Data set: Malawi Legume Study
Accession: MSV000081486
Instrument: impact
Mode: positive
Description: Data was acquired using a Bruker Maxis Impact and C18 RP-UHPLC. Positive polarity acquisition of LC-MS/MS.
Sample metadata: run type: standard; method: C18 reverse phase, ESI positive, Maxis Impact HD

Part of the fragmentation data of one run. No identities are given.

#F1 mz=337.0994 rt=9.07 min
productMz: [107.965,169.032,184.863,218.936,221.038,226.224,249.220,268.842,277.180,294.992,298.302,320.242,335.165,335.316]
abundance: [0.61,0.58,0.55,0.73,0.88,0.79,0.82,0.58,0.67,0.79,0.48,0.85,0.67,1.00]

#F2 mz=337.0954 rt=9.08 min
productMz: [80.949,127.022,135.000,157.109,169.027,184.887,197.079,223.113,327.217,335.224]
abundance: [1.00,0.62,0.76,0.71,0.65,0.94,0.65,0.71,0.82,0.65]

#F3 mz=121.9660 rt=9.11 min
productMz: [95.063,103.956,121.967]
abundance: [0.05,0.05,1.00]

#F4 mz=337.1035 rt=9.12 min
productMz: [107.062,128.109,129.052,135.002,152.092,169.035,215.085,217.077,239.169,270.984,296.318,298.323,335.210,335.265,337.103]
abundance: [0.06,0.07,0.05,0.09,0.09,0.06,0.04,0.04,0.06,0.10,0.05,0.04,0.05,0.05,1.00]

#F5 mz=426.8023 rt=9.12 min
productMz: [81.071,90.978,91.975,92.976,146.881,166.124,184.882,190.899,226.944,242.850,252.885,258.897,258.955,270.882,334.827,374.815,392.423,424.473]
abundance: [0.07,1.00,0.10,0.08,0.06,0.08,0.08,0.30,0.11,0.06,0.07,0.10,0.13,0.06,0.12,0.06,0.06,0.08]

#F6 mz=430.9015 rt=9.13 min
productMz: [90.977,92.981,124.840,140.063,158.963,191.879,226.950,258.875,285.057,287.123,294.889,294.939,298.329,320.860,349.085,365.809,428.308,429.316]
abundance: [0.47,0.09,0.12,0.09,0.26,0.10,1.00,0.09,0.09,0.12,0.10,0.19,0.11,0.14,0.10,0.10,0.13,0.35]

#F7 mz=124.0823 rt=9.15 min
productMz: [83.047,83.062,105.953,115.963,124.086]
abundance: [0.01,0.02,0.01,0.01,1.00]

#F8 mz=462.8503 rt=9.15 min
productMz: [82.946,90.974,134.998,158.965,159.964,185.882,187.090,190.901,226.862,226.950,228.031,284.826,294.965,303.835,352.799,353.166,443.172,460.345]
abundance: [0.15,0.23,0.07,0.34,0.07,0.08,0.07,0.08,0.05,1.00,0.07,0.10,0.07,0.09,0.18,0.06,0.10,0.06]

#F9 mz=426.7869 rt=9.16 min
productMz: [90.978,162.905,163.097,184.891,190.898,208.913,218.023,222.983,226.951,258.887,258.958,259.967,302.821,310.128,315.123,359.223,425.220,425.281]
abundance: [1.00,0.10,0.05,0.08,0.12,0.08,0.07,0.05,0.10,0.16,0.05,0.06,0.06,0.05,0.05,0.05,0.06,0.08]

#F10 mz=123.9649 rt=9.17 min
productMz: [74.938,83.061,84.046,123.963]
abundance: [0.24,0.31,0.36,1.00]

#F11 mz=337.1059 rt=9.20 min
productMz: [97.066,117.959,184.884,200.951,294.079,329.960,335.224,337.103]
abundance: [0.08,0.06,0.06,0.12,0.07,0.08,0.07,1.00]

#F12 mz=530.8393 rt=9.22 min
productMz: [90.978,97.103,101.054,123.039,140.955,158.963,184.887,195.068,209.910,226.949,235.035,258.920,326.942,362.893,418.807,447.050,461.967,475.016]
abundance: [0.25,0.06,0.05,0.05,0.06,0.20,0.05,0.05,0.11,1.00,0.05,0.05,0.05,0.06,0.06,0.09,0.05,0.07]

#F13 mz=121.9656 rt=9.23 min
productMz: [79.059,98.950,121.965]
abundance: [0.08,0.06,1.00]

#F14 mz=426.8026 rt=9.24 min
productMz: [90.977,118.968,162.908,184.888,190.901,197.186,226.847,226.947,242.288,252.866,258.890,260.895,297.966,310.842,321.863,380.813,385.004,385.237]
abundance: [1.00,0.04,0.07,0.05,0.09,0.05,0.05,0.13,0.05,0.04,0.19,0.07,0.06,0.06,0.05,0.06,0.04,0.07]

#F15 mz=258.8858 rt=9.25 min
productMz: [81.072,90.978,145.091,190.911,209.883,215.127,233.087]
abundance: [0.05,1.00,0.05,0.09,0.06,0.05,0.06]

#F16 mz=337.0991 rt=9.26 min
productMz: [90.978,111.120,132.991,134.997,175.106,236.882,334.997,335.170,337.104]
abundance: [0.05,0.04,0.07,0.03,0.04,0.04,0.08,0.04,1.00]

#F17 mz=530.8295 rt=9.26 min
productMz: [90.979,156.988,162.906,190.907,192.890,200.957,206.888,217.985,226.950,278.811,282.828,326.917,352.819,407.340,418.037,420.793,438.869,528.537]
abundance: [0.33,0.05,0.07,0.05,0.06,0.08,0.05,0.08,1.00,0.06,0.05,0.07,0.07,0.05,0.06,0.09,0.05,0.06]

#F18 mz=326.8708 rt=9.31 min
productMz: [90.948,90.977,116.973,158.961,159.968,186.190,189.068,190.901,258.910,279.905,325.275]
abundance: [0.04,1.00,0.04,0.54,0.03,0.03,0.03,0.05,0.03,0.07,0.04]

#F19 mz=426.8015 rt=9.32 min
productMz: [80.948,90.963,90.978,91.976,92.982,158.965,184.886,190.019,190.893,193.026,205.987,221.985,226.954,258.887,380.897,424.435,425.077,425.154]
abundance: [0.11,0.14,1.00,0.15,0.07,0.13,0.12,0.06,0.09,0.04,0.06,0.06,0.13,0.10,0.05,0.06,0.06,0.06]

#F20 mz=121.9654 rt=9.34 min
productMz: [113.965,121.966]
abundance: [0.09,1.00]

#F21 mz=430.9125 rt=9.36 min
productMz: [90.978,140.067,140.972,156.986,158.962,184.885,186.995,222.979,226.949,262.925,304.337,313.901,319.068,371.178,385.010,388.874,428.314,429.323]
abundance: [0.26,0.06,0.05,0.07,0.36,0.05,0.08,0.06,1.00,0.06,0.07,0.05,0.09,0.06,0.05,0.06,0.10,0.13]

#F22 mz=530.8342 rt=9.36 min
productMz: [90.978,107.076,158.962,164.109,190.901,191.872,193.083,200.951,215.929,226.923,226.949,227.949,345.762,346.774,354.813,362.924,406.942,530.838]
abundance: [0.11,0.08,0.26,0.07,0.12,0.05,0.05,0.11,0.08,0.09,1.00,0.06,0.05,0.06,0.05,0.18,0.06,0.06]

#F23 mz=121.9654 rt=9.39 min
productMz: [98.948,121.967]
abundance: [0.06,1.00]

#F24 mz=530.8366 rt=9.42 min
productMz: [80.949,90.977,101.074,120.990,158.964,160.966,190.898,191.897,216.921,226.888,226.952,284.814,287.811,294.937,321.238,361.179,362.937,465.263]
abundance: [0.06,0.26,0.06,0.05,0.20,0.05,0.06,0.04,0.04,0.04,1.00,0.05,0.04,0.05,0.05,0.05,0.07,0.05]

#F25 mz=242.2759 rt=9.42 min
productMz: [83.086,85.102,87.975,90.977,99.115,106.943,107.971,119.085,133.099,154.996,162.100,179.802,184.886,185.891,199.125,200.180,205.199,219.016]
abundance: [0.42,0.77,0.33,0.42,0.53,0.30,0.30,0.38,0.38,0.33,0.28,0.40,1.00,0.48,0.28,0.28,0.53,0.38]

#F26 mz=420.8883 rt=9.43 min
productMz: [82.946,90.978,158.967,184.888,190.898,191.886,216.922,218.915,220.001,226.950,244.957,293.125,321.151,352.789,352.891,353.255,354.175,354.981]
abundance: [0.33,0.34,0.30,0.21,0.15,0.15,0.60,0.16,0.14,1.00,0.15,0.16,0.25,0.15,0.19,0.14,0.17,0.33]

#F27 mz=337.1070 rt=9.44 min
productMz: [80.954,90.977,97.100,123.040,190.898,200.945,205.058,225.137,268.887,269.141,335.177,337.103]
abundance: [0.07,0.04,0.05,0.08,0.07,0.04,0.09,0.07,0.05,0.06,0.06,1.00]

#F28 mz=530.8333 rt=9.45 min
productMz: [90.977,156.983,158.961,184.884,190.903,191.899,192.896,200.950,226.949,227.957,228.950,298.975,350.817,362.928]
abundance: [0.12,0.03,0.25,0.06,0.05,0.04,0.04,0.06,1.00,0.03,0.03,0.05,0.03,0.04]

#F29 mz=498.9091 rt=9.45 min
productMz: [90.977,158.966,162.903,165.925,166.042,184.889,226.951,243.944,258.881,293.005,294.942,302.823,361.133,362.926,388.859,430.921,431.083,456.999]
abundance: [0.27,0.27,0.08,0.06,0.07,0.22,1.00,0.07,0.07,0.05,0.09,0.06,0.06,0.05,0.08,0.06,0.06,0.09]

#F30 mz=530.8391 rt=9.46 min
productMz: [90.977,158.961,170.020,184.890,190.899,192.899,194.051,208.008,226.949,291.888,294.935,362.915,362.971,403.801,413.257]
abundance: [0.11,0.24,0.04,0.04,0.09,0.03,0.03,0.03,1.00,0.04,0.07,0.06,0.03,0.03,0.03]

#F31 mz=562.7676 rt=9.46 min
productMz: [90.978,158.948,158.966,226.949,282.278,309.328,310.310,326.876,328.978,337.121,352.810,391.417,420.812,472.752,497.191,559.386,559.527,560.521]
abundance: [0.33,0.08,0.31,1.00,0.14,0.13,0.36,0.21,0.08,0.11,0.08,0.09,0.09,0.09,0.10,0.10,0.21,0.19]

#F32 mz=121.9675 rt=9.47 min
productMz: [95.067,121.966]
abundance: [0.05,1.00]

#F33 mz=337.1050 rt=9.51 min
productMz: [132.986,182.893,183.172,184.884,200.856,205.084,219.214,224.883,256.262,269.001,275.201,284.956,287.103,297.115,309.085,334.966,335.256,337.105]
abundance: [0.04,0.04,0.04,0.05,0.07,0.06,0.07,0.06,0.04,0.05,0.07,0.04,0.04,0.04,0.04,0.04,0.04,1.00]

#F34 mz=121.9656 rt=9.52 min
productMz: [80.945,98.954,105.042,105.072,121.966]
abundance: [0.06,0.03,0.03,0.03,1.00]

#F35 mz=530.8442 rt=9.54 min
productMz: [80.948,90.979,135.004,158.963,159.971,191.889,200.950,226.948,228.956,258.008,258.873,280.978,283.834,284.842,320.000,326.876,441.086,463.276]
abundance: [0.04,0.13,0.05,0.40,0.04,0.04,0.05,1.00,0.05,0.04,0.05,0.04,0.06,0.04,0.04,0.05,0.04,0.05]

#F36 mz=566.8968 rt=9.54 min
productMz: [90.977,158.962,184.887,200.954,226.876,226.949,228.930,281.294,282.277,310.267,310.309,317.879,352.797,362.928,430.905,431.902,496.010,536.419]
abundance: [0.25,0.30,0.19,0.09,0.10,1.00,0.10,0.12,0.19,0.10,0.27,0.10,0.10,0.48,0.14,0.08,0.08,0.09]

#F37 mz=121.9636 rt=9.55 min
productMz: [77.946,108.074,121.966]
abundance: [0.03,0.06,1.00]

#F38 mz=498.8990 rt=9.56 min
productMz: [90.961,90.979,101.072,117.093,158.958,175.036,209.915,221.910,226.949,228.204,284.811,293.912,294.939,303.816,362.921,388.852,430.911,496.402]
abundance: [0.08,0.32,0.08,0.08,0.13,0.07,0.08,0.06,1.00,0.06,0.12,0.08,0.07,0.08,0.21,0.06,0.10,0.06]

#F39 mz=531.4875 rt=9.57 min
productMz: [90.979,136.011,158.962,190.899,220.961,226.873,226.918,226.951,257.085,296.685,302.776,352.801,362.916,420.801,446.712,461.941,488.759,531.487]
abundance: [0.24,0.08,0.30,0.06,0.04,0.10,0.08,1.00,0.04,0.05,0.04,0.06,0.10,0.05,0.05,0.05,0.05,0.80]

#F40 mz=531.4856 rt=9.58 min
productMz: [90.073,90.977,135.003,158.962,191.010,200.953,226.949,227.955,228.955,285.819,294.935,360.993,362.932,463.109,464.942,528.406,531.486]
abundance: [0.04,0.33,0.03,0.22,0.03,0.04,1.00,0.09,0.04,0.03,0.04,0.04,0.07,0.03,0.03,0.03,0.99]

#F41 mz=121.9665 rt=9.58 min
productMz: [91.055,107.074,121.967]
abundance: [0.06,0.07,1.00]

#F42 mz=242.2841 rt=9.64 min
productMz: [85.105,86.104,106.953,107.966,123.083,158.070,158.960,175.117,184.886,201.113,202.117,212.120,214.162,242.281]
abundance: [0.05,0.05,0.05,0.18,0.07,0.04,0.07,0.07,0.06,0.03,0.06,0.05,0.03,1.00]

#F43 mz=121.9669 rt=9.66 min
productMz: [120.977,121.966,122.092]
abundance: [0.06,1.00,0.05]

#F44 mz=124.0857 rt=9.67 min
productMz: [83.064,84.057,107.053,124.086]
abundance: [0.02,0.02,0.01,1.00]

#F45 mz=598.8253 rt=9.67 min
productMz: [90.980,158.963,191.062,197.976,201.945,226.949,245.884,270.975,284.818,286.825,294.938,349.259,362.925,430.916,496.351,595.014,596.395,596.879]
abundance: [0.26,0.38,0.05,0.05,0.06,1.00,0.07,0.06,0.05,0.08,0.16,0.07,0.33,0.17,0.07,0.06,0.07,0.06]

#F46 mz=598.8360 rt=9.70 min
productMz: [80.948,90.979,158.964,226.949,242.845,284.814,294.917,306.942,308.097,328.978,336.937,362.924,409.258,415.385,430.920,503.964,520.851,529.853]
abundance: [0.10,0.33,0.47,1.00,0.13,0.21,0.14,0.08,0.08,0.08,0.11,0.35,0.09,0.09,0.37,0.07,0.09,0.08]

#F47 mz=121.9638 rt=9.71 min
productMz: [82.054,118.966,121.966]
abundance: [0.04,0.03,1.00]

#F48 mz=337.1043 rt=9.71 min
productMz: [80.951,132.987,139.026,197.183,234.107,241.054,244.007,268.849,277.176,278.940,279.077,285.946,291.045,296.315,335.190,335.220,335.256,337.103]
abundance: [0.03,0.22,0.04,0.04,0.03,0.06,0.05,0.04,0.04,0.03,0.04,0.04,0.05,0.04,0.06,0.10,0.04,1.00]

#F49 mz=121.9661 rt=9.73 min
productMz: [98.954,121.965]
abundance: [0.03,1.00]

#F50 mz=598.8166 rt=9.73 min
productMz: [90.978,158.962,226.950,256.911,259.896,262.901,275.283,294.911,294.942,295.904,323.037,362.924,363.918,394.889,427.021,430.910,486.787,595.416]
abundance: [0.17,0.29,1.00,0.08,0.05,0.05,0.05,0.06,0.14,0.05,0.05,0.21,0.08,0.07,0.07,0.11,0.06,0.10]

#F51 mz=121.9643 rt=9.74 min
productMz: [103.950,121.966]
abundance: [0.03,1.00]

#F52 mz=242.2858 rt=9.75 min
productMz: [85.103,90.978,99.116,105.006,107.964,154.123,158.968,161.975,172.072,175.031,183.099,196.168,197.115,197.992,200.112,227.092,242.282]
abundance: [0.03,0.03,0.03,0.02,0.13,0.03,0.03,0.03,0.02,0.05,0.02,0.02,0.02,0.02,0.01,0.02,1.00]

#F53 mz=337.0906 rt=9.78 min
productMz: [132.984,138.030,158.950,158.963,170.982,190.892,221.074,244.965,268.959,268.995,269.147,270.985,292.835,297.344,308.075,320.204,334.834,335.214]
abundance: [0.76,0.84,0.53,0.61,0.71,0.66,0.71,1.00,0.68,0.53,0.71,0.61,0.55,0.58,0.50,0.53,0.45,0.76]

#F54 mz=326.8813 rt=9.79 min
productMz: [90.978,91.982,115.068,132.992,134.994,156.952,158.963,160.101,176.971,186.160,190.967,213.164,259.072,263.882,269.144,278.902,286.988,325.319]
abundance: [1.00,0.07,0.04,0.03,0.03,0.05,0.79,0.05,0.03,0.05,0.03,0.03,0.03,0.03,0.03,0.03,0.04,0.05]

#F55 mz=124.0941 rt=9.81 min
productMz: [82.068,84.084,122.124]
abundance: [1.00,0.61,0.82]

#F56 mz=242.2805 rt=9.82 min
productMz: [91.982,107.967,114.955,159.091,173.078,175.967,216.120,242.282]
abundance: [0.04,0.12,0.05,0.05,0.05,0.07,0.05,1.00]

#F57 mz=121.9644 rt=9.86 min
productMz: [105.067,121.966]
abundance: [0.03,1.00]

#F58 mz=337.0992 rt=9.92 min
productMz: [115.967,135.007,200.951,203.061,226.073,226.940,237.080,268.958,268.995,270.971,271.049,273.166,308.080,321.317,335.144,335.274,335.302,337.103]
abundance: [0.02,0.04,0.04,0.02,0.03,0.02,0.04,0.03,0.03,0.02,0.02,0.02,0.02,0.02,0.03,0.04,0.03,1.00]

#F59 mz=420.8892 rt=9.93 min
productMz: [80.951,82.946,83.906,90.976,137.057,146.970,158.963,206.027,216.919,218.916,221.049,226.950,231.065,279.818,286.916,286.978,418.258,419.271]
abundance: [0.17,0.17,0.11,0.19,0.09,0.10,0.15,0.10,0.40,0.26,0.14,1.00,0.11,0.10,0.09,0.13,0.09,0.17]

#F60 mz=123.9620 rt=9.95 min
productMz: [84.082,123.965]
abundance: [0.22,1.00]

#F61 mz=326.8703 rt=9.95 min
productMz: [90.979,158.963,190.901,208.913,258.907,286.992]
abundance: [1.00,0.47,0.14,0.08,0.04,0.05]

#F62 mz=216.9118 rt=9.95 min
productMz: [80.949,82.948,87.980,90.977,107.060,175.090,186.105,216.914]
abundance: [1.00,0.67,0.15,0.71,0.18,0.19,0.20,0.40]

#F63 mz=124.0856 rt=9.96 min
productMz: [83.061,84.055,100.850,107.060,124.087]
abundance: [0.03,0.01,0.01,0.01,1.00]

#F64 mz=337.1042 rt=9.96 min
productMz: [80.949,85.051,90.980,100.117,120.982,132.984,136.009,147.051,157.068,200.944,220.133,260.913,267.101,269.074,294.978,334.993,337.102]
abundance: [0.07,0.07,0.04,0.05,0.05,0.05,0.06,0.06,0.05,0.11,0.04,0.06,0.04,0.09,0.03,0.05,1.00]

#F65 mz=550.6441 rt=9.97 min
productMz: [80.949,90.978,148.940,158.963,216.921,226.946,228.982,243.940,298.343,317.016,326.878,337.090,345.799,415.007,417.116,423.104,483.010,548.616]
abundance: [0.45,0.59,0.76,0.68,0.47,0.70,0.47,1.00,0.95,0.45,0.83,0.48,0.45,0.85,0.50,0.45,0.44,0.74]

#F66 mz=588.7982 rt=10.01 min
productMz: [145.980,158.963,198.946,210.942,216.921,216.966,217.081,226.876,226.951,229.105,286.904,320.860,352.891,354.887,452.958,453.179,455.191,586.536]
abundance: [0.18,0.71,0.22,0.19,0.42,0.20,0.22,0.29,1.00,0.19,0.17,0.26,0.48,0.36,0.21,0.25,0.18,0.21]

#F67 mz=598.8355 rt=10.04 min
productMz: [90.979,91.982,121.067,158.962,161.189,196.976,200.949,203.068,226.948,292.974,294.934,326.986,352.793,362.923,380.725,394.891,430.903,584.558]
abundance: [0.48,0.07,0.08,0.60,0.07,0.07,0.10,0.08,1.00,0.09,0.28,0.09,0.13,0.54,0.06,0.10,0.24,0.08]

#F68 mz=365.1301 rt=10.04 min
productMz: [90.978,152.955,157.001,158.963,161.011,162.994,163.037,168.976,184.891,226.950,228.953,269.920,295.154,299.004,311.143,347.312,363.207,365.131]
abundance: [0.80,0.05,0.05,1.00,0.06,0.05,0.06,0.06,0.14,0.77,0.05,0.05,0.05,0.04,0.04,0.04,0.08,0.47]

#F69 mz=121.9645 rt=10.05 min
productMz: [120.989,121.090,121.940,121.966,122.072,122.097]
abundance: [0.07,0.06,0.04,1.00,0.05,0.10]

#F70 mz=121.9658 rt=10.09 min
productMz: [105.069,106.065,121.965]
abundance: [0.06,0.04,1.00]

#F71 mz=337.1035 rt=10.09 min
productMz: [119.083,127.038,135.002,152.006,158.962,169.032,222.975,224.993,278.061,286.039,289.068,335.182,335.219,337.102]
abundance: [0.03,0.03,0.04,0.05,0.03,0.03,0.03,0.03,0.03,0.03,0.02,0.03,0.04,1.00]

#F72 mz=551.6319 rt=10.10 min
productMz: [101.070,140.970,148.980,158.964,216.922,222.164,226.952,229.082,244.932,249.001,268.181,282.278,298.344,482.952,485.173,497.573,511.032,551.633]
abundance: [0.08,0.13,0.08,0.17,0.15,0.09,0.22,0.09,0.08,0.11,0.08,0.08,0.45,0.10,0.09,0.09,0.11,1.00]

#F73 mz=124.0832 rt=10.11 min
productMz: [82.066,83.063,100.943,107.056,124.087]
abundance: [0.01,0.01,0.01,0.01,1.00]

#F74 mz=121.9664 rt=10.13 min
productMz: [98.950,100.943,121.966]
abundance: [0.04,0.06,1.00]
